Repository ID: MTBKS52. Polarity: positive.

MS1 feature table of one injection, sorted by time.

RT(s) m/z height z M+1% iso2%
286 626.296 9.6e1 - - -
286 158.967 9.3e1 - - -
286 128.954 4.4e1 - - -
288 130.970 4.8e1 - - -
288 759.231 1.2e1 - - -
289 669.178 2.4e1 - - -
289 112.019 1.1e1 - - -
290 207.073 1.1e2 - - -
290 855.160 1.2e2 - - -
291 1603.420 8.7e1 - - -
291 857.145 4.5e1 - - -
291 111.021 3.1e1 - - -
291 852.235 1.9e1 - - -
291 833.219 6.7e1 - - -
291 815.194 4.5e1 - - -
291 211.141 3.2e1 - - -
291 380.225 2.2e1 - - -
292 812.681 5.2e1 - - -
292 812.177 1.7e1 - - -
293 775.226 1.3e2 - - -
293 1595.307 1.2e2 - - -
293 1597.300 3.1e1 - - -
293 1256.248 2.4e1 - - -
293 819.208 2.2e1 - - -
293 669.159 2.0e1 - - -
294 347.082 1.3e2 - - -
294 946.313 2.9e1 - - -
294 650.125 1.9e1 - - -
294 657.155 2.9e1 - - -
295 565.148 2.5e1 - - -
296 113.968 6.1e1 - - -
296 100.515 8.1e0 - - -
297 130.968 6.6e1 - - -
297 207.070 6.3e1 - - -
298 355.127 1.3e2 - - -
298 356.126 2.6e1 - - -
299 596.158 2.7e1 - - -
299 595.163 1.0e2 - - -
300 589.226 2.0e1 - - -
300 130.973 5.1e1 - - -
301 515.195 1.0e2 - - -
301 147.053 1.2e1 - - -
301 594.277 1.1e2 - - -
301 189.099 9.5e1 - - -
301 113.967 5.8e1 - - -
303 701.196 8.6e1 - - -
303 494.127 8.1e0 - - -
303 590.199 3.3e1 - - -
304 832.233 1.8e1 - - -
306 163.066 7.8e1 - - -
306 145.057 5.2e1 - - -
307 463.162 8.7e1 - - -
308 317.039 1.0e2 - - -
308 647.173 1.2e1 - - -
308 169.984 1.3e1 - - -
309 133.105 1.8e1 - - -
309 854.113 1.3e1 - - -
310 130.970 6.1e1 - - -
311 588.329 1.3e2 - - -
311 336.197 2.5e1 - - -
312 113.966 6.0e1 - - -
312 100.510 1.2e1 - - -
313 220.174 4.7e1 - - -
313 115.967 1.9e1 - - -
315 796.314 4.9e1 - - -
315 769.173 1.1e1 - - -
316 875.192 5.7e1 - - -
316 877.195 4.8e1 - - -
317 1352.332 9.0e1 - - -
317 1039.202 1.2e2 - - -
317 592.073 6.3e1 - - -
318 588.085 8.6e1 - - -
318 1322.357 2.4e1 - - -
318 757.201 1.3e2 - - -
318 525.126 5.7e1 - - -
318 1532.291 4.6e1 - - -
319 522.254 7.2e1 - - -
320 735.239 5.2e1 - - -
320 141.963 4.0e1 - - -
320 467.129 1.7e1 - - -
321 137.102 5.2e1 - - -
321 424.123 6.1e1 - - -
322 209.155 4.9e1 - - -
323 130.971 5.6e1 - - -
323 141.967 3.9e1 - - -
323 128.955 5.8e1 - - -
324 835.278 1.1e2 - - -
324 177.054 1.5e1 - - -
324 112.958 1.8e1 - - -
325 859.204 3.5e1 - - -
325 897.292 1.7e1 - - -
326 684.211 8.0e1 - - -
326 130.973 6.2e1 - - -
326 145.935 1.7e1 - - -
326 100.504 1.1e1 - - -
328 110.017 1.2e1 - - -
329 111.020 6.3e1 - - -
329 509.158 5.4e1 - - -
329 128.957 4.9e1 - - -
330 186.957 2.7e1 - - -
331 479.133 2.2e1 - - -
332 515.159 9.5e1 - - -
332 711.205 7.8e1 - - -
332 680.220 6.5e1 - - -
332 653.186 3.1e1 - - -
332 995.296 1.7e1 - - -
332 823.328 1.6e1 - - -
332 671.209 1.1e2 - - -
332 649.279 7.8e1 - - -
332 755.280 3.3e1 - - -
332 182.988 1.1e1 - - -
333 835.271 1.0e2 - - -
333 328.303 5.3e1 - - -
333 115.970 1.5e1 - - -
334 505.172 1.5e1 - - -
334 596.293 6.7e1 - - -
334 114.075 1.1e1 - - -
335 613.318 7.7e1 - - -
335 667.228 7.0e1 - - -
336 937.268 1.9e1 - - -
336 565.162 1.5e1 - - -
337 859.180 1.6e1 - - -
337 114.970 1.4e1 - - -
337 111.020 5.5e1 - - -
337 611.212 1.7e1 - - -
338 158.967 1.2e2 - - -
338 113.963 5.9e1 - - -
338 111.985 2.6e1 - - -
338 805.267 2.4e1 - - -
338 112.021 1.8e1 - - -
339 720.242 1.2e2 - - -
340 769.229 3.4e1 - - -
340 935.242 8.1e0 - - -
341 110.020 1.2e1 - - -
342 997.326 3.5e1 - - -
342 141.967 4.6e1 - - -
342 770.178 1.3e1 - - -
342 114.975 1.0e1 - - -
343 128.953 4.9e1 - - -
343 881.214 7.1e0 - - -
343 130.969 5.9e1 - - -
344 158.967 1.2e2 - - -
344 579.150 6.3e1 - - -
344 916.464 3.5e1 - - -
345 461.202 6.5e1 - - -
346 186.960 3.4e1 - - -
346 169.985 1.9e1 - - -
346 655.187 2.1e1 - - -
348 1130.255 1.6e1 - - -
348 579.142 9.0e1 - - -
348 667.218 1.8e1 - - -
348 831.325 1.4e1 - - -
349 272.201 1.5e1 - - -
349 742.241 1.6e1 - - -
349 1319.590 8.1e0 - - -
350 111.981 2.0e1 - - -
351 1315.049 1.3e1 - - -
351 1429.043 3.4e1 - - -
352 111.022 6.2e1 - - -
352 141.965 5.7e1 - - -
352 227.037 4.4e1 - - -
352 100.512 1.4e1 - - -
352 112.014 2.1e1 - - -
354 139.042 7.0e1 - - -
354 340.297 3.4e1 - - -
354 110.019 2.2e1 - - -
354 515.249 8.5e1 - - -
354 112.021 2.4e1 - - -
355 1474.019 1.1e1 - - -
355 1469.635 6.9e1 - - -
356 341.131 2.4e1 - - -
356 527.163 6.2e1 - - -
358 688.211 3.8e1 - - -
358 1310.355 3.2e1 - - -
358 1053.325 1.2e1 - - -
359 742.227 4.5e1 - - -
359 115.972 1.9e1 - - -
360 1123.241 3.2e1 - - -
360 115.963 1.6e1 - - -
360 172.002 1.6e1 - - -
361 141.965 5.5e1 - - -
361 518.139 1.8e1 - - -
362 128.952 6.3e1 - - -
363 721.241 1.6e1 - - -
363 100.512 1.2e1 - - -
363 473.239 1.2e2 - - -
363 1463.781 1.7e1 - - -
364 433.250 1.3e2 - - -
364 271.196 1.1e2 - - -
364 776.211 7.6e1 - - -
364 504.171 4.1e1 - - -
364 115.974 1.7e1 - - -
364 143.962 7.1e0 - - -
365 527.166 5.6e1 - - -
366 827.285 9.7e1 - - -
366 141.964 5.9e1 - - -
366 112.016 2.5e1 - - -
366 182.989 1.4e1 - - -
366 1002.368 1.0e1 - - -
366 690.218 9.2e1 - - -
